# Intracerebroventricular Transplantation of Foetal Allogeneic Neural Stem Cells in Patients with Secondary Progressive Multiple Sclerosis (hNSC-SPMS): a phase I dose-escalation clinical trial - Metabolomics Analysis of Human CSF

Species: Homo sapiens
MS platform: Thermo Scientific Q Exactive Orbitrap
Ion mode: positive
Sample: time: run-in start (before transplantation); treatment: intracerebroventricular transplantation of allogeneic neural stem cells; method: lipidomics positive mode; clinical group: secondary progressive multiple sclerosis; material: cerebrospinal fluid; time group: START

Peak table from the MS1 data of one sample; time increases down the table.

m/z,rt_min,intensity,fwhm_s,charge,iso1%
202.1290,3.14,4.5e4,44,-,-
363.0989,3.14,2.8e4,30,-,-
183.0104,3.14,2.6e4,55,-,-
305.0752,3.14,2.5e4,27,-,-
360.0440,3.14,2.4e4,33,-,-
162.0666,3.14,2.2e4,18,-,-
343.0734,3.14,1.9e4,13,-,-
205.1106,3.16,2.2e5,44,1,8
361.1022,3.16,1.9e5,38,-,-
265.1682,3.16,1.5e5,44,-,-
260.1536,3.16,6.5e4,52,-,-
175.0643,3.16,6.2e4,51,-,-
205.0858,3.16,4.2e4,133,-,-
614.5722,3.16,2.9e4,5,-,-
180.9785,3.16,2.5e4,25,-,-
161.0408,3.16,2.1e4,30,-,-
210.1490,3.16,1.8e4,9,-,-
277.1328,3.16,1.8e4,18,-,-
559.1712,3.16,1.7e4,9,-,-
279.1481,3.18,2.0e5,50,-,-
199.0014,3.18,2.0e5,66,-,-
219.0303,3.18,1.8e5,51,-,-
750.5585,3.18,1.3e5,8,1,48
680.4804,3.18,8.7e4,8,1,40
367.0703,3.18,7.7e4,48,1,35
301.0448,3.18,7.7e4,35,-,-
473.2649,3.18,6.1e4,74,-,-
764.5743,3.18,5.4e4,8,-,-
184.0569,3.18,4.7e4,44,-,-
199.0392,3.18,4.1e4,56,-,-
322.9901,3.18,3.9e4,31,-,-
244.1146,3.18,3.7e4,44,-,-
221.1600,3.18,3.7e4,42,-,-
222.0051,3.18,3.2e4,40,-,-
284.0467,3.18,3.0e4,30,-,-
239.1261,3.18,2.8e4,36,-,-
258.1381,3.18,2.5e4,38,-,-
217.0750,3.18,2.5e4,33,-,-
319.0178,3.18,2.3e4,22,-,-
201.0024,3.18,1.8e4,9,-,-
247.1141,3.20,7.9e4,43,-,-
187.0565,3.20,2.4e4,33,-,-
321.0802,3.20,2.2e4,21,-,-
512.5042,3.22,7.5e4,8,-,-
205.0672,3.22,2.9e4,44,-,-
361.0775,3.22,2.8e4,31,-,-
205.1172,3.22,2.7e4,34,-,-
380.0728,3.22,2.5e4,31,-,-
224.0979,3.22,1.9e4,23,-,-
550.6288,3.25,1.2e5,9,1,41
237.1376,3.25,6.3e4,52,-,-
235.1220,3.25,5.8e4,52,-,-
216.0910,3.25,4.3e4,50,-,-
241.1228,3.25,3.7e4,47,-,-
244.0608,3.25,3.7e4,43,-,-
221.0987,3.25,2.9e4,50,-,-
377.0798,3.25,2.5e4,34,-,-
198.0803,3.25,2.2e4,23,-,-
364.0767,3.25,2.1e4,21,-,-
258.1015,3.25,2.0e4,21,-,-
389.1509,3.25,1.9e4,14,-,-
559.4943,3.25,1.9e4,12,-,-
157.9747,3.25,1.9e4,13,-,-
263.1454,3.27,1.4e5,47,-,-
200.9968,3.27,7.8e4,61,-,-
183.0617,3.27,7.0e4,51,-,-
219.0655,3.27,4.5e4,48,-,-
277.1689,3.27,3.3e4,51,-,-
217.1113,3.27,3.2e4,47,-,-
200.0345,3.27,2.9e4,42,-,-
161.0144,3.27,2.3e4,35,-,-
347.0964,3.27,2.2e4,17,-,-
379.0748,3.27,2.1e4,27,-,-
180.0454,3.27,1.6e4,13,-,-
345.0997,3.29,7.4e4,40,-,-
177.0800,3.29,5.4e4,44,-,-
551.5033,3.29,4.6e4,5,-,-
172.9758,3.29,1.9e4,14,-,-
203.0880,3.31,1.8e5,46,-,-
540.5354,3.31,8.3e4,8,-,-
237.0646,3.31,1.8e4,10,-,-
219.1270,3.33,3.3e4,46,-,-
279.1231,3.33,2.7e4,40,-,-
197.0222,3.33,2.4e4,46,-,-
266.1713,3.33,2.2e4,33,-,-
579.5349,3.36,9.0e4,7,-,-
614.5720,3.36,7.8e4,7,-,-
204.0902,3.36,6.7e4,52,-,-
263.0917,3.36,5.2e4,46,-,-
346.1013,3.36,2.9e4,31,-,-
221.1346,3.36,2.3e4,34,-,-
238.0612,3.36,2.1e4,34,-,-
206.0875,3.36,1.9e4,27,-,-
601.4870,3.38,3.7e4,31,-,-
266.1198,3.38,3.4e4,42,-,-
570.4578,3.38,2.3e4,18,-,-
239.1008,3.38,2.2e4,26,-,-
568.5667,3.40,5.0e4,7,-,-
656.5823,3.40,4.9e4,7,-,-
483.2721,3.42,7.4e4,89,-,-
607.5660,3.42,6.9e4,7,-,-
642.6034,3.42,6.9e4,7,-,-
738.5914,3.42,3.7e4,20,-,-
647.4587,3.44,1.0e5,7,1,64
423.2142,3.44,9.5e4,89,1,31
475.1643,3.44,4.3e4,43,-,-
279.1845,3.44,4.1e4,44,-,-
261.1306,3.44,2.7e4,68,-,-
259.0967,3.44,2.5e4,51,-,-
764.5740,3.44,2.3e4,34,-,-
221.0446,3.44,1.8e4,12,-,-
260.0919,3.44,1.7e4,9,-,-
684.6136,3.46,4.4e4,7,-,-
136.9402,3.46,3.8e4,78,-,-
203.0627,3.46,3.2e4,39,-,-
265.1435,3.46,3.1e4,117,-,-
351.0015,3.46,2.5e4,46,-,-
239.0757,3.46,2.4e4,39,-,-
176.0232,3.46,2.0e4,26,-,-
353.2668,3.46,1.9e4,20,-,-
679.0141,3.46,1.9e4,22,-,-
381.2978,3.46,1.9e4,33,-,-
220.1395,3.46,1.8e4,13,-,-
660.6141,3.49,1.2e5,20,-,-
1130.3155,3.49,6.3e4,5,-,-
1128.3157,3.49,5.9e4,5,-,-
236.0726,3.49,2.1e4,27,-,-
230.1751,3.49,1.8e4,47,-,-
496.3403,3.49,1.7e4,13,-,-
1203.3359,3.51,6.0e4,9,1,93
363.1567,3.51,4.8e4,51,-,-
685.6365,3.51,2.4e4,25,-,-
471.2145,3.53,4.0e4,64,-,-
727.6816,3.55,7.9e4,18,1,56
400.1812,3.55,7.1e4,89,-,-
661.6170,3.55,6.2e4,17,-,-
490.2286,3.55,3.5e4,72,-,-
740.6762,3.55,3.4e4,5,-,-
699.6502,3.55,3.1e4,12,-,-
394.3462,3.55,1.8e4,51,-,-
657.6046,3.57,2.1e4,8,-,-
531.2724,3.59,2.5e4,46,-,-
300.9464,3.62,9.5e4,43,-,-
546.9558,3.62,7.4e4,43,-,-
782.7231,3.62,6.3e4,7,-,-
768.7076,3.62,6.1e4,7,-,-
674.6297,3.62,4.5e4,17,1,54
366.9756,3.62,4.0e4,95,-,-
562.9295,3.62,3.5e4,53,-,-
316.9204,3.62,2.8e4,50,-,-
694.9876,3.62,2.7e4,48,-,-
156.0422,3.62,2.7e4,33,-,-
570.4577,3.62,2.1e4,70,-,-
644.9323,3.62,2.1e4,29,-,-
809.6668,3.62,1.9e4,10,-,-
399.1779,3.64,3.1e5,64,-,-
381.1673,3.64,1.6e5,61,1,28
198.2047,3.64,1.2e5,93,-,-
489.2251,3.64,1.1e5,69,-,-
796.7387,3.64,9.7e4,7,1,54
448.9787,3.64,8.5e4,59,-,-
464.9528,3.64,6.0e4,50,-,-
804.7108,3.64,5.4e4,16,1,63
964.7390,3.64,3.6e4,5,-,-
453.2249,3.64,2.6e4,47,-,-
311.3138,3.64,2.2e4,56,-,-
441.2250,3.66,1.8e5,95,1,29
769.6741,3.66,1.5e5,14,1,66
810.7543,3.66,8.7e4,7,-,-
530.9819,3.66,8.0e4,102,-,-
822.7540,3.66,4.4e4,9,-,-
612.9847,3.66,4.1e4,43,-,-
628.9588,3.66,3.8e4,60,-,-
597.0110,3.66,3.2e4,63,-,-
480.9266,3.66,2.8e4,43,-,-
966.7519,3.66,2.3e4,7,-,-
424.3635,3.66,1.8e4,13,-,-
268.9985,3.68,2.2e5,111,-,-
284.9725,3.68,2.0e5,60,-,-
226.1802,3.68,5.1e4,104,-,-
288.2533,3.68,1.7e4,39,-,-
824.7700,3.70,1.0e5,7,1,52
850.7850,3.70,5.2e4,5,-,-
902.8165,3.70,5.1e4,8,-,-
876.8010,3.70,4.3e4,10,-,-
838.7852,3.70,4.1e4,5,-,-
218.9434,3.70,4.1e4,50,-,-
257.1683,3.70,3.1e4,132,-,-
261.1485,3.70,2.6e4,77,-,-
460.1282,3.70,1.9e4,17,-,-
447.0996,3.70,1.5e4,34,-,-
968.7705,3.72,5.8e4,8,1,73
852.8011,3.72,4.8e4,8,-,-
312.3261,3.72,3.0e4,102,-,-
559.4939,3.72,2.7e4,57,-,-
523.1884,3.72,1.8e4,23,-,-
433.3315,3.72,1.7e4,17,-,-
208.1335,3.72,1.4e4,16,-,-
528.3226,3.75,1.6e4,33,-,-
972.8991,3.77,6.8e4,16,1,87
